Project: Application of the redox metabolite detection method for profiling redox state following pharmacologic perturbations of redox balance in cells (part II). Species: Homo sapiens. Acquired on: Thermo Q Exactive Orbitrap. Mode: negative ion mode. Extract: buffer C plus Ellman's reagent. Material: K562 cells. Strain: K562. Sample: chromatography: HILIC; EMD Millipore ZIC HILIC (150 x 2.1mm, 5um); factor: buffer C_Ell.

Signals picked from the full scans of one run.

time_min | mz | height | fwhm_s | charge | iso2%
0.28 | 166.054 | 1.4e6 | 10 | - | -
0.66 | 166.054 | 1.5e6 | 9 | - | -
0.66 | 91.022 | 1.0e6 | 36 | - | -
0.76 | 166.054 | 1.5e6 | 9 | - | -
0.96 | 166.054 | 1.4e6 | 8 | - | -
1.01 | 116.929 | 5.9e6 | 10 | - | -
1.15 | 91.022 | 1.0e6 | 25 | - | -
1.44 | 166.054 | 1.4e6 | 39 | - | -
1.62 | 747.521 | 3.1e6 | 11 | 1 | 18
1.62 | 773.539 | 1.4e6 | 11 | 1 | -
1.62 | 885.555 | 1.3e6 | 11 | 1 | -
1.62 | 883.540 | 1.1e6 | 11 | 1 | -
1.62 | 819.523 | 1.1e6 | 9 | - | -
1.66 | 273.127 | 3.9e6 | 10 | 2 | -
1.66 | 339.200 | 2.8e6 | 12 | 1 | 2
1.66 | 536.505 | 1.3e6 | 11 | 1 | -
1.68 | 293.179 | 2.0e6 | 12 | 1 | 7
1.68 | 353.201 | 2.0e6 | 11 | 1 | -
1.68 | 397.227 | 1.0e6 | 10 | 1 | -
1.69 | 820.575 | 1.2e7 | 34 | 1 | 18
1.69 | 283.264 | 1.0e7 | 11 | 1 | 2
1.69 | 311.169 | 6.6e6 | 11 | 1 | 5
1.69 | 325.185 | 6.2e6 | 11 | 1 | 5
1.69 | 792.545 | 5.1e6 | 21 | 1 | 17
1.69 | 281.249 | 5.1e6 | 13 | 1 | -
1.69 | 846.593 | 4.7e6 | 23 | 1 | 28
1.69 | 309.174 | 3.7e6 | 9 | 1 | -
1.69 | 818.560 | 3.3e6 | 17 | 1 | -
1.69 | 766.528 | 1.3e6 | 23 | 1 | -
1.69 | 742.543 | 1.1e6 | 38 | 1 | -
1.73 | 265.148 | 1.0e7 | 8 | 1 | 4
1.73 | 374.246 | 6.5e6 | 12 | 1 | 4
1.73 | 298.943 | 3.1e6 | 6 | - | -
1.73 | 297.153 | 1.8e6 | 11 | 1 | 4
1.76 | 333.014 | 2.3e7 | 9 | 1 | 7
1.76 | 255.233 | 2.2e7 | 13 | 1 | 1
1.76 | 454.969 | 1.8e6 | 11 | 1 | 12
1.76 | 253.217 | 1.8e6 | 11 | 1 | -
1.76 | 763.566 | 1.6e6 | 36 | 1 | -
1.76 | 241.217 | 1.6e6 | 10 | 1 | -
1.76 | 332.006 | 1.4e6 | 9 | - | -
1.78 | 422.997 | 1.5e8 | 9 | 1 | 8
1.78 | 379.007 | 1.2e8 | 9 | 1 | 8
1.78 | 350.976 | 1.8e7 | 9 | 1 | 9
1.78 | 349.009 | 1.2e6 | 9 | 1 | -
1.80 | 153.997 | 2.4e7 | 11 | 1 | 4
1.80 | 226.018 | 2.2e7 | 9 | 1 | 5
1.80 | 212.002 | 1.0e7 | 11 | 1 | 5
1.80 | 242.013 | 9.6e6 | 9 | 1 | 3
1.80 | 227.202 | 3.2e6 | 11 | 1 | -
1.80 | 347.035 | 3.0e6 | 9 | 1 | 6
1.80 | 847.006 | 2.8e6 | 8 | 1 | 22
1.80 | 832.989 | 2.7e6 | 11 | 1 | 25
1.80 | 205.160 | 2.5e6 | 15 | 1 | -
1.80 | 152.989 | 2.1e6 | 13 | - | -
1.80 | 169.992 | 1.5e6 | 17 | - | -
1.82 | 408.981 | 7.7e7 | 8 | 1 | 8
1.82 | 364.991 | 6.8e7 | 8 | 1 | 8
1.82 | 306.986 | 1.2e7 | 12 | 1 | 8
1.82 | 227.997 | 4.4e6 | 8 | 1 | 4
1.84 | 318.998 | 1.7e7 | 8 | 1 | 16
1.84 | 291.003 | 3.2e6 | 8 | 1 | 10
1.84 | 275.008 | 3.1e6 | 7 | 1 | 8
1.84 | 199.170 | 1.6e6 | 13 | - | -
1.84 | 393.023 | 1.2e6 | 11 | - | -
1.84 | 317.990 | 1.1e6 | 8 | - | -
1.91 | 547.963 | 1.1e7 | 9 | 1 | 39
1.91 | 556.327 | 1.7e6 | 17 | 1 | 6
1.94 | 157.123 | 4.3e6 | 11 | - | -
1.94 | 498.290 | 1.2e6 | 9 | 1 | -
1.94 | 91.022 | 1.1e6 | 56 | - | -
1.98 | 171.139 | 1.6e7 | 11 | 1 | -
1.98 | 165.041 | 2.3e6 | 11 | - | -
2.00 | 333.092 | 2.6e8 | 8 | 1 | 4
2.00 | 289.102 | 6.9e7 | 8 | 1 | 4
2.00 | 255.114 | 1.3e6 | 9 | 1 | -
2.01 | 192.049 | 2.8e8 | 11 | 1 | 5
2.01 | 667.192 | 1.2e7 | 8 | 1 | 10
2.01 | 74.007 | 2.7e6 | 9 | - | -
2.01 | 117.035 | 2.2e6 | 9 | - | -
2.01 | 171.060 | 1.6e6 | 11 | - | -
2.01 | 193.048 | 1.3e6 | 11 | - | -
2.01 | 417.074 | 1.3e6 | 9 | 1 | -
2.01 | 433.017 | 1.2e6 | 8 | 1 | -
2.01 | 158.061 | 1.1e6 | 11 | - | -
2.05 | 448.307 | 1.4e6 | 11 | 1 | 5
2.08 | 307.112 | 5.3e6 | 8 | 1 | 4
2.08 | 242.176 | 1.2e6 | 8 | 1 | -
2.12 | 214.018 | 1.0e6 | 9 | - | -
2.16 | 129.092 | 2.0e6 | 9 | - | -
2.16 | 94.981 | 1.5e6 | 103 | - | -
2.17 | 312.055 | 1.3e6 | 6 | 1 | 4
2.19 | 187.007 | 3.4e6 | 9 | 1 | -
2.19 | 255.114 | 1.5e6 | 6 | 1 | -
2.23 | 262.579 | 2.9e6 | 5 | 2 | -
2.23 | 289.119 | 1.4e6 | 6 | 1 | -
2.25 | 526.166 | 5.3e6 | 5 | 1 | 3
2.26 | 129.056 | 5.7e7 | 17 | 1 | 1
2.26 | 115.076 | 2.8e6 | 11 | - | -
2.33 | 155.986 | 3.3e7 | 13 | 1 | 32
2.33 | 199.976 | 6.5e6 | 13 | 1 | 37
2.33 | 125.988 | 4.9e6 | 13 | 1 | 32
2.33 | 161.036 | 2.2e6 | 13 | 1 | -
2.33 | 141.983 | 1.2e6 | 13 | 1 | 31
2.62 | 91.022 | 1.8e6 | 19 | - | -
2.66 | 134.047 | 1.8e6 | 9 | - | -
2.68 | 371.060 | 1.6e6 | 15 | 1 | 5
2.69 | 192.067 | 5.1e6 | 17 | 1 | -
2.73 | 120.999 | 7.7e6 | 71 | - | -
2.73 | 193.008 | 6.7e6 | 97 | - | -
2.73 | 134.047 | 3.6e6 | 11 | 1 | -
2.73 | 180.988 | 2.1e6 | 84 | 1 | -
2.73 | 147.020 | 1.3e6 | 28 | - | -
2.73 | 150.990 | 1.0e6 | 90 | - | -
2.75 | 261.937 | 2.1e6 | 12 | 1 | -
2.77 | 170.002 | 1.0e7 | 13 | 1 | 30
2.80 | 94.981 | 1.6e6 | 15 | - | -
2.84 | 173.105 | 2.5e7 | 11 | 1 | -
2.84 | 148.994 | 2.3e7 | 86 | 1 | -
2.84 | 128.047 | 2.0e7 | 11 | 1 | -
2.84 | 115.040 | 5.5e6 | 13 | 1 | -
2.87 | 91.022 | 1.2e6 | 66 | - | -
2.91 | 94.981 | 1.5e6 | 17 | - | -
2.94 | 178.992 | 4.4e7 | 90 | 1 | -
2.94 | 178.051 | 6.8e6 | 15 | 1 | -
2.98 | 121.030 | 1.5e6 | 9 | - | -
3.20 | 353.050 | 3.0e7 | 13 | 1 | 4
3.22 | 381.970 | 2.3e6 | 18 | 1 | 9
3.23 | 446.972 | 6.6e6 | 53 | 1 | 9
3.23 | 460.905 | 3.1e6 | 22 | - | -
3.27 | 222.982 | 9.5e6 | 59 | - | -
3.30 | 458.909 | 1.8e7 | 24 | 1 | -
3.34 | 94.981 | 1.6e6 | 22 | - | -
3.34 | 107.991 | 1.2e6 | 11 | - | -
3.38 | 365.976 | 1.3e7 | 17 | 1 | 8
3.38 | 274.984 | 2.7e6 | 18 | 1 | 8
3.38 | 166.055 | 1.2e6 | 69 | - | -
3.45 | 307.113 | 2.6e6 | 32 | - | -
3.45 | 170.010 | 2.3e6 | 15 | 1 | -
3.48 | 107.991 | 5.3e6 | 9 | - | -
3.48 | 412.955 | 1.4e6 | 18 | 1 | -
3.50 | 410.961 | 1.8e7 | 18 | - | -
3.55 | 319.970 | 5.0e6 | 16 | 1 | 7
3.55 | 411.964 | 3.0e6 | 17 | 1 | -
3.59 | 120.999 | 5.6e6 | 28 | - | -
3.59 | 168.067 | 3.4e6 | 13 | - | -
3.59 | 526.863 | 1.3e6 | 22 | - | -
3.62 | 110.991 | 1.7e7 | 13 | - | -
3.62 | 230.947 | 3.0e6 | 12 | - | -
3.62 | 228.127 | 1.5e6 | 30 | - | -
3.62 | 339.962 | 1.0e6 | 25 | 1 | -
3.66 | 156.959 | 4.6e6 | 26 | - | -
3.66 | 142.963 | 3.3e6 | 26 | - | -
3.66 | 136.004 | 2.9e6 | 28 | - | -
3.66 | 426.908 | 2.2e6 | 25 | 1 | -
3.66 | 876.870 | 1.5e6 | 19 | 1 | 37
3.66 | 261.959 | 1.3e6 | 22 | 1 | 20
3.66 | 212.965 | 1.1e6 | 23 | - | -
3.70 | 184.961 | 1.3e8 | 28 | 1 | 10
3.70 | 123.009 | 2.6e6 | 26 | - | -
3.70 | 854.888 | 2.3e6 | 19 | - | -
3.70 | 229.954 | 2.1e6 | 26 | - | -
3.70 | 340.954 | 1.3e6 | 22 | 1 | -
3.71 | 426.938 | 3.7e8 | 25 | 1 | 13
3.71 | 338.958 | 7.7e6 | 25 | - | -
3.71 | 382.948 | 2.7e6 | 21 | - | -
3.73 | 154.963 | 5.0e7 | 28 | 1 | 3
3.73 | 126.968 | 2.0e7 | 28 | - | -
3.73 | 292.965 | 1.3e7 | 26 | 1 | 15
3.73 | 291.957 | 2.4e6 | 23 | - | -
3.73 | 185.961 | 1.7e6 | 26 | - | -
3.73 | 128.964 | 1.7e6 | 28 | - | -
3.73 | 114.968 | 1.6e6 | 26 | - | -
3.73 | 149.998 | 1.1e6 | 21 | - | -
3.75 | 430.928 | 1.9e6 | 23 | 1 | -
3.77 | 170.958 | 1.5e6 | 23 | - | -
3.79 | 289.954 | 4.0e6 | 23 | 1 | -
3.80 | 110.991 | 1.9e7 | 11 | - | -
3.80 | 129.019 | 1.4e6 | 11 | - | -
3.80 | 844.898 | 1.1e6 | 11 | - | -
3.84 | 228.951 | 3.3e7 | 24 | - | -
3.84 | 822.914 | 4.8e6 | 15 | 1 | 21
3.84 | 82.996 | 2.5e6 | 40 | - | -
3.84 | 289.102 | 2.4e6 | 19 | 1 | -
3.87 | 122.991 | 2.8e7 | 23 | - | -
3.87 | 416.948 | 1.3e6 | 23 | - | -
3.89 | 494.891 | 1.6e6 | 22 | 1 | -
3.94 | 812.924 | 3.3e6 | 28 | - | -
3.94 | 174.984 | 2.5e6 | 6 | - | -
3.98 | 301.012 | 1.3e6 | 4 | - | -
4.01 | 395.008 | 1.9e6 | 15 | - | -
4.01 | 234.985 | 1.4e6 | 7 | - | -
4.01 | 229.998 | 1.2e6 | 8 | - | -
4.01 | 176.984 | 1.1e6 | 15 | - | -
4.05 | 153.988 | 1.9e6 | 11 | - | -
4.05 | 106.996 | 1.7e6 | 13 | - | -
4.05 | 87.995 | 1.3e6 | 11 | - | -
4.08 | 123.986 | 3.9e6 | 23 | - | -
4.08 | 352.982 | 1.5e6 | 7 | - | -
4.10 | 286.972 | 1.1e6 | 8 | - | -
